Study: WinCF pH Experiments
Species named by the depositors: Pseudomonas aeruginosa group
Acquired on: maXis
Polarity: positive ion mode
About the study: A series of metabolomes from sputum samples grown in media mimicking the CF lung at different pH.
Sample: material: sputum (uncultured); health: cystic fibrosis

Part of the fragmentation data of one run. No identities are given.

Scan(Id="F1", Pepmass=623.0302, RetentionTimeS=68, mass_to_charge=[101.070, 202.083, 208.075, 227.090, 230.929, 272.152, 293.349, 336.045, 353.292, 435.702, 457.992, 540.006, 620.347, 623.031], y=[41, 42, 53, 44, 48, 43, 59, 49, 46, 43, 43, 100, 41, 73])

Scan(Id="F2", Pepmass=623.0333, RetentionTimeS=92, mass_to_charge=[104.050, 206.144, 221.125, 236.246, 274.124, 312.188, 328.156, 437.149, 455.990, 506.246, 540.003, 558.015, 605.335, 623.034], y=[24, 24, 23, 30, 24, 23, 23, 26, 24, 27, 45, 27, 27, 100])

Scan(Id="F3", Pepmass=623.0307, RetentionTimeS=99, mass_to_charge=[202.123, 246.073, 345.210, 352.945, 388.103, 396.160, 413.331, 417.102, 455.988, 511.163, 514.219, 553.102, 621.442, 623.029], y=[19, 21, 28, 20, 20, 23, 23, 22, 20, 24, 20, 22, 22, 100])

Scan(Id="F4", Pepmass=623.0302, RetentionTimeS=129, mass_to_charge=[125.992, 162.903, 247.960, 272.116, 295.095, 315.981, 343.126, 393.965, 397.966, 477.991, 540.008, 541.125, 621.303, 623.032], y=[18, 16, 15, 19, 16, 18, 15, 19, 15, 17, 46, 19, 16, 100])

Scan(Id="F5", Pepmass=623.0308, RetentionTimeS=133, mass_to_charge=[166.049, 168.068, 351.968, 353.947, 417.195, 427.169, 463.180, 502.986, 539.998, 558.031, 598.167, 619.808, 620.728, 623.031], y=[26, 34, 26, 33, 27, 27, 27, 26, 100, 36, 28, 33, 27, 92])

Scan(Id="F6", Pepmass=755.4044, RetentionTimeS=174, mass_to_charge=[230.113, 285.155, 327.199, 343.195, 398.239, 413.215, 427.227, 438.232, 498.304, 499.299, 509.269, 526.297, 527.301, 755.400], y=[98, 17, 26, 71, 25, 31, 22, 33, 37, 24, 28, 100, 26, 40])

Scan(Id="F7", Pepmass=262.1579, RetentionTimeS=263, mass_to_charge=[94.945, 105.070, 153.068, 164.929, 178.078, 191.083, 192.085, 203.083, 204.090, 205.102, 215.084, 216.089, 217.097, 231.114], y=[13, 13, 15, 12, 11, 21, 11, 34, 11, 29, 100, 48, 14, 16])

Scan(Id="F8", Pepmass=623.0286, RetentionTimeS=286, mass_to_charge=[104.056, 129.103, 136.076, 147.116, 148.092, 229.153, 252.150, 317.057, 427.066, 455.978, 477.994, 540.000, 558.276, 623.032], y=[23, 38, 35, 23, 24, 33, 24, 23, 27, 33, 31, 62, 35, 100])

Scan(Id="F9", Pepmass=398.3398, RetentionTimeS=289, mass_to_charge=[98.099, 105.037, 110.072, 129.102, 140.147, 147.075, 225.091, 277.140, 293.217, 296.188, 353.177, 374.687, 384.914, 398.339], y=[6, 6, 18, 5, 6, 6, 6, 6, 6, 6, 5, 8, 6, 100])

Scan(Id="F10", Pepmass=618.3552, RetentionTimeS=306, mass_to_charge=[107.966, 140.114, 175.135, 185.165, 188.082, 251.126, 260.200, 288.293, 297.145, 341.299, 376.764, 395.425, 431.279, 473.193], y=[54, 50, 47, 100, 61, 56, 44, 58, 44, 47, 50, 52, 44, 47])

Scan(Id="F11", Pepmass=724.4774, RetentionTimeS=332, mass_to_charge=[105.112, 123.120, 159.114, 219.095, 239.111, 298.211, 336.151, 362.282, 422.318, 437.191, 438.194, 439.314, 450.983, 492.281], y=[8, 9, 11, 9, 8, 9, 8, 8, 8, 100, 19, 9, 9, 8])

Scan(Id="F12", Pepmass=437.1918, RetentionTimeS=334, mass_to_charge=[115.090, 120.081, 135.004, 136.075, 140.066, 228.113, 263.103, 272.162, 287.129, 301.115, 303.115, 319.177, 427.864, 437.192], y=[16, 19, 15, 13, 12, 12, 13, 15, 15, 13, 22, 14, 13, 100])

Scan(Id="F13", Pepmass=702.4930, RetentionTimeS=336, mass_to_charge=[119.085, 184.073, 185.075, 185.102, 245.263, 268.262, 286.271, 286.314, 287.274, 288.288, 289.292, 290.294, 339.285, 437.191], y=[2, 28, 7, 3, 3, 5, 15, 4, 8, 100, 25, 4, 4, 4])

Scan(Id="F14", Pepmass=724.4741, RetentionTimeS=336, mass_to_charge=[136.075, 171.089, 184.073, 238.896, 243.105, 303.064, 347.229, 437.192, 438.194, 439.196, 453.172, 553.121, 584.315, 667.476], y=[9, 8, 18, 8, 8, 8, 9, 100, 34, 9, 9, 8, 8, 14])

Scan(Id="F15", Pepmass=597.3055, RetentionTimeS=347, mass_to_charge=[131.049, 155.010, 160.084, 161.136, 177.039, 282.270, 293.313, 312.160, 337.198, 337.272, 338.277, 338.711, 339.286, 341.307], y=[21, 30, 20, 20, 22, 36, 20, 20, 21, 100, 21, 25, 71, 24])

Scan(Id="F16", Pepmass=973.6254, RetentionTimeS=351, mass_to_charge=[184.072, 185.083, 452.277, 454.289, 494.321, 495.330, 496.340, 497.343, 518.316, 519.323, 520.336, 521.339, 522.354, 542.319], y=[54, 14, 35, 24, 85, 39, 68, 50, 28, 26, 100, 44, 35, 15])

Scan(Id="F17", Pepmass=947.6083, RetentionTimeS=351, mass_to_charge=[104.108, 184.071, 185.075, 339.289, 494.325, 495.324, 496.341, 497.348, 516.288, 518.317, 521.344, 542.316, 566.352, 819.801], y=[14, 58, 11, 16, 49, 20, 100, 20, 13, 33, 12, 13, 11, 12])

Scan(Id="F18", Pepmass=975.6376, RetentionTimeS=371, mass_to_charge=[184.073, 313.272, 339.288, 454.289, 478.326, 496.338, 497.343, 498.340, 518.317, 519.316, 522.355, 523.355, 524.362, 544.331], y=[54, 6, 5, 13, 5, 100, 40, 8, 7, 6, 53, 15, 5, 9])

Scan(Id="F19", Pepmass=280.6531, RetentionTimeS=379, mass_to_charge=[104.132, 124.996, 149.022, 154.944, 155.036, 159.054, 172.947, 184.074, 185.076, 189.127, 190.957, 210.964, 240.055, 264.161], y=[20, 19, 100, 16, 16, 21, 24, 27, 21, 17, 22, 26, 16, 17])

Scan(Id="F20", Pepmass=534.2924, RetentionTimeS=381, mass_to_charge=[104.109, 141.108, 146.983, 176.992, 184.074, 195.001, 250.062, 258.277, 339.287, 406.293, 459.237, 475.212, 485.260, 489.269], y=[26, 16, 32, 28, 100, 37, 13, 13, 43, 14, 32, 14, 20, 13])

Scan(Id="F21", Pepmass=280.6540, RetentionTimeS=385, mass_to_charge=[105.070, 125.000, 129.105, 136.930, 149.023, 150.026, 162.943, 171.066, 181.026, 184.073, 192.957, 240.104, 241.107, 273.131], y=[22, 34, 16, 37, 100, 23, 15, 15, 20, 44, 23, 23, 14, 16])

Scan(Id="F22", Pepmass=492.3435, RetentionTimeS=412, mass_to_charge=[96.088, 98.984, 155.007, 168.086, 184.073, 240.095, 320.330, 321.333, 322.338, 338.339, 339.340, 353.304, 363.176, 474.336], y=[12, 16, 19, 11, 15, 14, 100, 18, 13, 12, 21, 20, 12, 14])

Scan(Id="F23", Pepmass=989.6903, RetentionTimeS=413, mass_to_charge=[147.075, 184.073, 185.079, 274.090, 359.175, 400.747, 475.231, 506.369, 510.278, 524.370, 525.375, 526.393, 546.352, 735.568], y=[5, 19, 7, 6, 14, 5, 5, 8, 8, 100, 28, 8, 12, 7])

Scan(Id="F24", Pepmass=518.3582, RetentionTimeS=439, mass_to_charge=[91.056, 103.040, 140.067, 155.008, 162.175, 162.994, 184.072, 249.177, 346.345, 347.348, 364.360, 365.362, 444.324, 502.379], y=[14, 15, 29, 23, 16, 16, 22, 15, 100, 31, 28, 19, 34, 16])

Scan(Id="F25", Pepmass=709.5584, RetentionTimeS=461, mass_to_charge=[184.072, 185.075, 351.249, 353.265, 354.267, 355.271, 378.330, 379.281, 380.283, 381.287], y=[48, 5, 6, 92, 19, 3, 4, 100, 22, 5])

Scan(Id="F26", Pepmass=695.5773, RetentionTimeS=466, mass_to_charge=[184.072, 185.074, 186.075, 286.308, 337.227, 337.267, 338.247, 339.286, 340.292, 379.282, 380.281, 380.352, 381.285, 552.500], y=[100, 18, 6, 7, 7, 5, 6, 56, 13, 46, 22, 5, 8, 5])

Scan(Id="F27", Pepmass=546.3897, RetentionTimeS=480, mass_to_charge=[123.117, 133.105, 135.077, 155.012, 182.081, 230.250, 374.375, 375.376, 392.386, 393.390, 472.352, 473.365, 501.324, 528.388], y=[25, 15, 12, 13, 13, 21, 100, 34, 61, 15, 32, 20, 13, 12])

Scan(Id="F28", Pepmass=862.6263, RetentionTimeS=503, mass_to_charge=[184.074, 185.082, 252.274, 266.276, 335.081, 387.289, 503.490, 521.505, 531.441, 601.519, 603.538, 604.529, 606.559, 844.584], y=[100, 15, 16, 15, 17, 15, 17, 18, 15, 14, 45, 20, 15, 22])

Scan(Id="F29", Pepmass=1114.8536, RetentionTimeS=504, mass_to_charge=[184.072, 184.098, 328.235, 340.318, 366.137, 612.151, 754.529, 755.830, 756.550, 756.688, 757.555, 758.558, 766.595, 795.582], y=[14, 13, 14, 16, 13, 15, 16, 18, 100, 13, 58, 39, 15, 14])

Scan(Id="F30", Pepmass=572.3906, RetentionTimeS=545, mass_to_charge=[107.068, 135.083, 137.137, 202.121, 206.104, 248.124, 249.135, 266.135, 267.140, 400.409, 401.248, 460.267, 570.411, 572.390], y=[9, 12, 11, 16, 9, 30, 16, 36, 12, 10, 9, 24, 10, 100])

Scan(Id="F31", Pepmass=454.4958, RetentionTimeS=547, mass_to_charge=[153.114, 173.170, 226.250, 248.148, 254.285, 258.273, 259.280, 282.316, 286.298, 354.316, 399.383, 436.488, 437.489, 454.496], y=[15, 13, 28, 13, 20, 19, 21, 12, 13, 23, 13, 18, 19, 100])

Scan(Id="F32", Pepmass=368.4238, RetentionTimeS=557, mass_to_charge=[112.078, 172.170, 177.164, 184.077, 223.146, 236.237, 253.137, 272.872, 276.264, 300.278, 308.336, 338.181, 366.393, 368.425], y=[9, 8, 9, 8, 8, 17, 9, 10, 7, 8, 8, 12, 8, 100])

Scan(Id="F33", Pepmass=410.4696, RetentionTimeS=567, mass_to_charge=[121.099, 133.086, 144.125, 184.072, 193.109, 197.103, 242.288, 244.268, 264.270, 284.300, 380.116, 408.194, 408.457, 410.471], y=[6, 6, 6, 11, 7, 5, 6, 6, 15, 7, 6, 5, 7, 100])

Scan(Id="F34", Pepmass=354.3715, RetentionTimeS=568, mass_to_charge=[98.987, 100.078, 123.120, 124.999, 125.095, 133.075, 149.105, 172.167, 184.073, 264.266, 265.270, 285.302, 352.350, 354.374], y=[11, 17, 11, 25, 11, 12, 12, 11, 100, 29, 24, 18, 16, 32])

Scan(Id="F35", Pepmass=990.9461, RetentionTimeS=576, mass_to_charge=[130.164, 209.113, 454.496, 491.363, 494.565, 495.575, 496.548, 508.581, 510.560, 511.572, 520.512, 520.552, 522.583, 619.357], y=[9, 8, 16, 9, 100, 81, 9, 17, 47, 17, 12, 9, 11, 8])

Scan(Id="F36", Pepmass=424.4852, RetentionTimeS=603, mass_to_charge=[93.070, 97.097, 123.080, 135.117, 202.217, 226.253, 244.273, 258.279, 268.170, 324.325, 397.883, 408.444, 421.433, 424.487], y=[6, 7, 5, 6, 6, 10, 6, 5, 6, 5, 6, 6, 6, 100])

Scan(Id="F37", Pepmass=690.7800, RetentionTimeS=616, mass_to_charge=[145.119, 146.998, 166.098, 184.073, 251.134, 263.260, 267.115, 284.286, 306.217, 449.384, 494.557, 688.458, 688.576, 690.785], y=[12, 13, 15, 100, 12, 18, 12, 16, 12, 17, 14, 13, 14, 83])

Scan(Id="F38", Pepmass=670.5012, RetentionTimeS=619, mass_to_charge=[136.117, 165.094, 167.082, 244.262, 277.130, 538.582, 539.582, 552.334, 558.371, 629.372, 630.373, 631.377, 667.482, 670.501], y=[11, 23, 16, 16, 11, 11, 10, 11, 19, 100, 45, 18, 12, 83])

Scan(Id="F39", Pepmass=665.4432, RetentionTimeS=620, mass_to_charge=[192.143, 204.137, 205.139, 276.123, 277.125, 294.132, 311.288, 331.224, 482.528, 495.266, 518.547, 551.328, 607.392, 663.470], y=[18, 67, 19, 100, 42, 34, 20, 16, 22, 32, 19, 30, 30, 24])

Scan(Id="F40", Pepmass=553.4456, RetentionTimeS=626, mass_to_charge=[181.051, 256.266, 264.270, 270.309, 282.283, 286.307, 310.305, 408.365, 492.552, 510.565, 511.573, 550.627, 551.628, 553.444], y=[77, 21, 25, 21, 16, 20, 18, 21, 22, 15, 16, 100, 70, 23])

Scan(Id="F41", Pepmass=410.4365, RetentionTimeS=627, mass_to_charge=[95.095, 156.135, 156.167, 172.169, 186.121, 200.218, 242.247, 254.286, 256.268, 298.885, 332.322, 335.336, 408.368, 410.432], y=[12, 24, 14, 19, 12, 13, 12, 12, 17, 13, 11, 15, 13, 100])

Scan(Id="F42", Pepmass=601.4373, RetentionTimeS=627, mass_to_charge=[133.084, 166.086, 333.232, 350.377, 351.377, 391.337, 408.364, 409.368, 410.379, 474.310, 498.430, 585.431, 586.439, 601.440], y=[15, 23, 15, 38, 22, 14, 100, 25, 22, 17, 27, 15, 16, 45])

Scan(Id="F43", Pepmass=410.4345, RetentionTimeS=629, mass_to_charge=[107.086, 109.103, 125.071, 130.156, 209.103, 214.221, 228.228, 242.247, 258.279, 270.274, 358.167, 367.230, 408.414, 410.435], y=[10, 9, 8, 12, 10, 8, 9, 11, 8, 10, 10, 8, 9, 100])

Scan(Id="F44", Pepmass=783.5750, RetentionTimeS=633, mass_to_charge=[100.079, 109.099, 118.092, 184.072, 208.000, 313.248, 337.269, 338.278, 339.293, 363.308, 389.293, 391.316, 547.357, 640.580], y=[9, 8, 9, 100, 8, 13, 12, 9, 12, 9, 9, 8, 10, 8])

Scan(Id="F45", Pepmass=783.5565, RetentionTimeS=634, mass_to_charge=[118.089, 184.072, 185.076, 186.015, 186.069, 191.171, 208.003, 332.305, 337.274, 339.286, 361.281, 389.301, 599.488, 644.620], y=[12, 100, 8, 11, 9, 8, 12, 11, 12, 14, 10, 9, 11, 8])

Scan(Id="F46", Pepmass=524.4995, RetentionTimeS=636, mass_to_charge=[97.068, 112.891, 121.098, 236.232, 250.054, 250.249, 250.306, 251.253, 252.272, 253.268, 264.262, 268.260, 268.291, 522.585], y=[10, 11, 10, 9, 10, 100, 8, 15, 20, 10, 33, 26, 11, 10])

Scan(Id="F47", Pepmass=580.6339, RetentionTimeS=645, mass_to_charge=[109.099, 254.281, 255.286, 257.262, 268.305, 282.313, 283.314, 284.290, 310.310, 492.544, 493.555, 494.550, 510.561, 580.639], y=[12, 83, 18, 17, 18, 100, 51, 13, 12, 31, 20, 16, 15, 17])

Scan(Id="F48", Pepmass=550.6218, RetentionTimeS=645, mass_to_charge=[177.160, 226.253, 228.227, 256.261, 270.275, 270.315, 271.277, 282.315, 284.289, 310.290, 464.506, 492.550, 534.553, 550.621], y=[13, 14, 23, 14, 37, 16, 17, 13, 15, 14, 14, 17, 14, 100])

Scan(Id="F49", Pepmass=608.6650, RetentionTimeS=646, mass_to_charge=[239.096, 240.090, 254.283, 268.296, 282.313, 283.317, 284.296, 299.057, 355.068, 356.072, 492.546, 520.577, 590.627, 606.687], y=[63, 25, 36, 48, 100, 43, 83, 25, 77, 45, 33, 64, 34, 31])

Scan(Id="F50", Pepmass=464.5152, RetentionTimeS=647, mass_to_charge=[141.162, 179.091, 187.101, 214.248, 228.233, 231.215, 254.284, 270.067, 310.331, 424.448, 450.488, 461.477, 462.494, 464.517], y=[15, 17, 13, 14, 12, 16, 12, 13, 12, 13, 15, 18, 41, 100])

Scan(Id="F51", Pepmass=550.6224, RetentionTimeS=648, mass_to_charge=[124.087, 256.261, 270.282, 270.309, 282.312, 283.261, 284.293, 296.324, 324.288, 329.889, 492.547, 494.514, 510.558, 550.624], y=[19, 28, 44, 24, 28, 23, 20, 20, 18, 19, 24, 22, 33, 100])

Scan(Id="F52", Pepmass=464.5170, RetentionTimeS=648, mass_to_charge=[97.099, 179.150, 186.188, 206.149, 214.252, 231.167, 244.257, 254.280, 388.156, 391.190, 424.462, 462.434, 462.489, 464.514], y=[22, 12, 12, 13, 11, 12, 14, 17, 11, 11, 21, 18, 29, 100])

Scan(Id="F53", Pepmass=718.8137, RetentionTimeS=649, mass_to_charge=[163.149, 184.072, 184.105, 185.078, 186.121, 370.382, 438.499, 439.506, 577.532, 663.487, 664.491, 716.800, 716.904, 718.817], y=[7, 100, 9, 14, 8, 8, 19, 11, 13, 9, 8, 8, 7, 45])

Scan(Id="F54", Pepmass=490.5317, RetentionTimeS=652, mass_to_charge=[109.103, 138.134, 145.088, 165.093, 190.123, 207.100, 228.224, 242.271, 243.294, 263.163, 270.277, 284.293, 447.309, 490.530], y=[11, 12, 10, 10, 14, 34, 10, 11, 10, 11, 10, 9, 9, 100])

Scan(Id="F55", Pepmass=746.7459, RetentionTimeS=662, mass_to_charge=[50.012, 125.044, 164.054, 184.128, 184.171, 279.350, 308.381, 587.737, 607.577, 608.580, 663.659, 664.649, 685.640, 746.744], y=[9, 8, 14, 100, 10, 8, 7, 8, 17, 23, 19, 8, 9, 10])

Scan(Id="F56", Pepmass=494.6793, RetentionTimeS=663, mass_to_charge=[79.873, 188.093, 224.775, 271.871, 344.418, 346.417, 477.969, 491.408, 491.677, 491.704, 492.464, 492.689, 492.820, 494.678], y=[4, 3, 3, 5, 3, 3, 3, 5, 6, 5, 3, 9, 4, 100])

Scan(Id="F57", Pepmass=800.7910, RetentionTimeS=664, mass_to_charge=[132.140, 133.143, 135.134, 136.105, 136.128, 137.112, 137.149, 138.145, 139.132, 139.164, 140.124, 141.141, 143.127, 184.131], y=[21, 16, 30, 17, 72, 20, 100, 58, 35, 32, 84, 38, 16, 52])

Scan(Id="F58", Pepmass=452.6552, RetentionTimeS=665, mass_to_charge=[109.130, 135.142, 164.209, 173.129, 220.879, 283.345, 313.366, 330.165, 337.370, 369.115, 434.530, 449.767, 452.655], y=[3, 3, 3, 3, 4, 3, 3, 3, 2, 3, 3, 3, 100])

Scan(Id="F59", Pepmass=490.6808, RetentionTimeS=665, mass_to_charge=[109.134, 151.182, 169.209, 206.258, 219.236, 221.198, 272.931, 292.323, 297.359, 349.372, 379.423, 457.226, 487.020, 490.684], y=[8, 10, 7, 9, 8, 9, 8, 7, 10, 9, 9, 7, 8, 100])

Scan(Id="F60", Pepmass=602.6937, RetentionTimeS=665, mass_to_charge=[124.130, 133.130, 159.151, 175.107, 216.996, 239.261, 289.198, 482.667, 521.677, 540.667, 542.651, 544.674, 561.680, 602.695], y=[5, 7, 5, 5, 5, 5, 6, 6, 6, 6, 14, 5, 6, 100])

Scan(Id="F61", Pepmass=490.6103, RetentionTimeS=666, mass_to_charge=[109.079, 121.122, 138.126, 139.137, 150.091, 158.989, 173.116, 216.095, 223.216, 265.183, 447.378, 449.814, 487.458, 488.538], y=[86, 96, 100, 90, 86, 75, 99, 91, 85, 74, 75, 89, 76, 74])

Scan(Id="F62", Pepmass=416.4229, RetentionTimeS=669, mass_to_charge=[119.084, 132.097, 150.101, 202.054, 205.049, 239.935, 299.269, 302.278, 329.265, 332.240, 369.831, 396.321, 414.367, 416.422], y=[5, 4, 5, 4, 7, 7, 4, 4, 4, 4, 6, 4, 12, 100])

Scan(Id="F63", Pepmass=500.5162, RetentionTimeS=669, mass_to_charge=[107.082, 124.087, 145.995, 179.142, 218.181, 226.270, 254.286, 258.269, 270.279, 273.299, 479.547, 497.541, 498.554, 500.514], y=[13, 14, 13, 13, 14, 15, 13, 14, 27, 13, 19, 44, 16, 100])

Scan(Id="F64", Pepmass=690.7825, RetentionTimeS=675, mass_to_charge=[111.118, 135.121, 173.154, 184.072, 262.162, 313.270, 337.273, 347.248, 363.184, 390.317, 549.583, 551.509, 688.755, 690.781], y=[20, 14, 15, 21, 15, 15, 18, 14, 15, 21, 19, 15, 27, 100])

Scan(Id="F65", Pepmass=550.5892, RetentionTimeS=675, mass_to_charge=[228.230, 256.259, 256.296, 264.266, 270.316, 278.279, 282.312, 283.281, 283.315, 311.299, 493.544, 534.556, 548.567, 550.590], y=[21, 34, 21, 37, 30, 28, 33, 30, 23, 29, 21, 24, 30, 100])

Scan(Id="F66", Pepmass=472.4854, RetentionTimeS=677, mass_to_charge=[135.001, 150.104, 184.095, 186.096, 202.125, 254.279, 255.126, 256.286, 297.130, 448.487, 457.702, 469.513, 470.518, 472.485], y=[3, 4, 3, 4, 3, 4, 3, 3, 4, 4, 3, 4, 8, 100])

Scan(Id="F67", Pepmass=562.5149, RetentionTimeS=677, mass_to_charge=[109.080, 125.090, 184.211, 228.233, 242.246, 256.257, 282.311, 284.292, 298.307, 506.580, 520.570, 560.541, 560.577, 562.515], y=[15, 14, 12, 15, 12, 14, 45, 33, 19, 12, 12, 16, 24, 100])

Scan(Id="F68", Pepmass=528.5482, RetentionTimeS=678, mass_to_charge=[142.813, 179.185, 194.132, 226.252, 269.248, 413.164, 436.491, 493.547, 506.463, 525.581, 525.646, 526.509, 526.581, 528.549], y=[14, 13, 13, 14, 12, 13, 14, 14, 14, 100, 20, 12, 35, 69])

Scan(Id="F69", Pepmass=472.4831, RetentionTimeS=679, mass_to_charge=[139.068, 163.140, 176.082, 211.222, 230.242, 258.274, 326.356, 341.223, 351.831, 427.318, 469.508, 470.439, 470.508, 472.482], y=[4, 6, 4, 5, 4, 5, 4, 5, 5, 4, 10, 7, 4, 100])

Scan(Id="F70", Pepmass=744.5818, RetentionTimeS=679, mass_to_charge=[177.104, 184.070, 184.101, 195.007, 242.276, 264.266, 347.001, 357.289, 423.281, 566.543, 601.511, 604.523, 742.560, 744.585], y=[17, 100, 26, 19, 15, 16, 17, 20, 15, 15, 18, 31, 44, 93])

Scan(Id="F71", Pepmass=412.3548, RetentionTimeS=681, mass_to_charge=[111.118, 151.148, 177.094, 223.103, 252.266, 268.296, 313.185, 327.151, 355.211, 369.273, 379.085, 410.275, 410.426, 412.355], y=[11, 13, 10, 10, 9, 9, 8, 9, 9, 10, 10, 14, 10, 100])

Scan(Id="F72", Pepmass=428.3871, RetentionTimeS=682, mass_to_charge=[158.156, 179.121, 205.121, 212.080, 229.102, 254.286, 256.261, 259.194, 299.747, 336.184, 339.227, 355.235, 411.252, 428.389], y=[18, 15, 11, 14, 12, 12, 10, 10, 12, 12, 12, 14, 12, 100])

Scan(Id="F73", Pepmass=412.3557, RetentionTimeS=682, mass_to_charge=[119.084, 146.098, 155.079, 158.152, 171.002, 179.103, 256.270, 257.268, 317.216, 330.031, 371.225, 381.237, 410.431, 412.353], y=[7, 7, 8, 14, 8, 11, 10, 12, 7, 7, 9, 7, 31, 100])

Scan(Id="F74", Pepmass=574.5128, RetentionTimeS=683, mass_to_charge=[133.085, 161.086, 205.103, 227.093, 255.116, 256.261, 321.328, 322.341, 338.336, 379.186, 474.473, 546.976, 571.512, 574.515], y=[22, 15, 13, 11, 13, 18, 13, 13, 12, 11, 12, 11, 20, 100])

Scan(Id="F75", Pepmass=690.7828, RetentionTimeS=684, mass_to_charge=[184.069, 185.076, 195.139, 230.033, 256.267, 270.309, 282.302, 313.238, 341.291, 407.383, 449.363, 538.583, 657.621, 690.783], y=[29, 14, 15, 14, 16, 16, 16, 14, 14, 17, 15, 16, 15, 100])

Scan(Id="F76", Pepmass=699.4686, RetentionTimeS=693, mass_to_charge=[97.103, 125.133, 176.049, 184.073, 227.205, 279.268, 282.293, 300.068, 339.289, 340.293, 364.256, 455.495, 641.508, 642.515], y=[8, 8, 10, 100, 8, 17, 9, 8, 78, 10, 32, 8, 20, 14])

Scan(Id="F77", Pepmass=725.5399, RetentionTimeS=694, mass_to_charge=[164.006, 184.073, 269.224, 279.269, 337.273, 338.290, 339.283, 361.269, 362.273, 364.257, 390.267, 666.488, 667.482, 725.548], y=[64, 27, 25, 26, 28, 17, 38, 100, 25, 17, 19, 40, 21, 30])

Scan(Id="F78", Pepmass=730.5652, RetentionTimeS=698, mass_to_charge=[153.124, 161.130, 163.001, 184.072, 308.290, 337.273, 338.276, 339.286, 340.290, 466.539, 587.549, 589.550, 591.547, 615.497], y=[7, 15, 9, 100, 9, 22, 11, 38, 22, 9, 13, 9, 8, 8])

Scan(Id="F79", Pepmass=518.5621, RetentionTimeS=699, mass_to_charge=[95.088, 99.078, 111.120, 266.286, 293.295, 315.196, 346.114, 370.053, 406.352, 462.542, 502.472, 510.358, 516.554, 518.560], y=[24, 23, 22, 26, 26, 26, 24, 26, 23, 22, 23, 23, 32, 100])

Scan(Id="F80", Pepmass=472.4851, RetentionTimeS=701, mass_to_charge=[122.105, 124.087, 135.005, 165.120, 239.141, 241.990, 341.206, 358.335, 376.115, 411.868, 468.206, 469.546, 470.454, 472.484], y=[12, 12, 11, 10, 11, 11, 10, 19, 12, 11, 10, 35, 10, 100])

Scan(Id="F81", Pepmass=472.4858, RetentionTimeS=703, mass_to_charge=[104.972, 109.103, 111.095, 116.072, 242.269, 258.276, 299.314, 340.334, 382.294, 454.363, 469.534, 470.520, 470.544, 472.488], y=[17, 25, 15, 13, 14, 14, 18, 13, 15, 14, 21, 16, 28, 100])

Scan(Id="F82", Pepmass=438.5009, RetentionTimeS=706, mass_to_charge=[73.910, 92.988, 124.091, 125.133, 145.100, 157.083, 184.201, 186.192, 254.279, 268.300, 316.296, 328.376, 416.850, 438.502], y=[11, 10, 9, 14, 9, 9, 9, 10, 14, 9, 10, 14, 13, 100])

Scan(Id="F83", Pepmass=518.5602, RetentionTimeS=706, mass_to_charge=[124.085, 212.143, 256.299, 265.131, 266.287, 270.313, 275.125, 312.324, 321.293, 412.487, 451.165, 515.544, 516.629, 518.566], y=[31, 17, 32, 21, 18, 39, 17, 17, 18, 18, 17, 25, 20, 100])

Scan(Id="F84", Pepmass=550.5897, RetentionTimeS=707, mass_to_charge=[254.284, 256.262, 270.312, 282.314, 284.296, 296.334, 298.317, 310.305, 311.287, 492.549, 510.552, 534.557, 548.583, 550.593], y=[20, 51, 35, 41, 18, 21, 18, 33, 20, 30, 18, 27, 22, 100])

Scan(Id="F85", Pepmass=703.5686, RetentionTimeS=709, mass_to_charge=[111.114, 133.087, 149.133, 162.115, 183.904, 184.073, 185.077, 264.275, 313.269, 339.289, 340.292, 364.260, 438.287, 466.532], y=[5, 4, 6, 4, 4, 100, 9, 4, 8, 29, 13, 5, 4, 8])

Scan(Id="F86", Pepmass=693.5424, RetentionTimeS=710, mass_to_charge=[178.117, 185.073, 191.177, 256.270, 282.313, 286.307, 466.533, 510.565, 538.588, 690.777, 691.450, 691.520, 691.779, 693.536], y=[11, 10, 10, 13, 30, 10, 25, 19, 22, 50, 12, 11, 16, 100])

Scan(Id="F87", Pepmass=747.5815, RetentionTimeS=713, mass_to_charge=[164.009, 184.074, 185.080, 387.279, 390.277, 463.216, 466.536, 510.556, 605.495, 606.586, 703.461, 704.471, 745.582, 747.573], y=[19, 100, 23, 13, 8, 9, 49, 10, 10, 12, 24, 8, 10, 17])

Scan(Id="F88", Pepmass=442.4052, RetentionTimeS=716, mass_to_charge=[124.083, 182.149, 184.077, 198.226, 230.244, 240.272, 261.256, 282.316, 286.316, 339.671, 422.483, 428.391, 440.483, 442.406], y=[13, 14, 16, 17, 13, 12, 15, 17, 14, 13, 18, 12, 18, 100])

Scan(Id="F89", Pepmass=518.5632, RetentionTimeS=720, mass_to_charge=[113.132, 253.300, 256.302, 264.267, 270.315, 282.312, 461.136, 480.449, 489.536, 502.507, 505.457, 515.560, 516.443, 518.560], y=[12, 12, 12, 13, 12, 14, 12, 13, 12, 15, 12, 12, 12, 100])

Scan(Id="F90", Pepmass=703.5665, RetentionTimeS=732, mass_to_charge=[104.110, 123.122, 124.999, 135.001, 184.072, 185.076, 185.119, 215.141, 219.216, 287.307, 309.320, 313.294, 339.286, 340.291], y=[5, 5, 4, 5, 100, 13, 6, 4, 5, 5, 5, 4, 31, 11])

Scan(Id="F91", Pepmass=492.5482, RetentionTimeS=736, mass_to_charge=[172.188, 217.109, 224.210, 236.227, 242.247, 242.282, 254.289, 268.302, 270.309, 335.310, 397.269, 478.539, 490.534, 492.549], y=[6, 6, 6, 5, 7, 5, 8, 7, 7, 6, 6, 9, 10, 100])
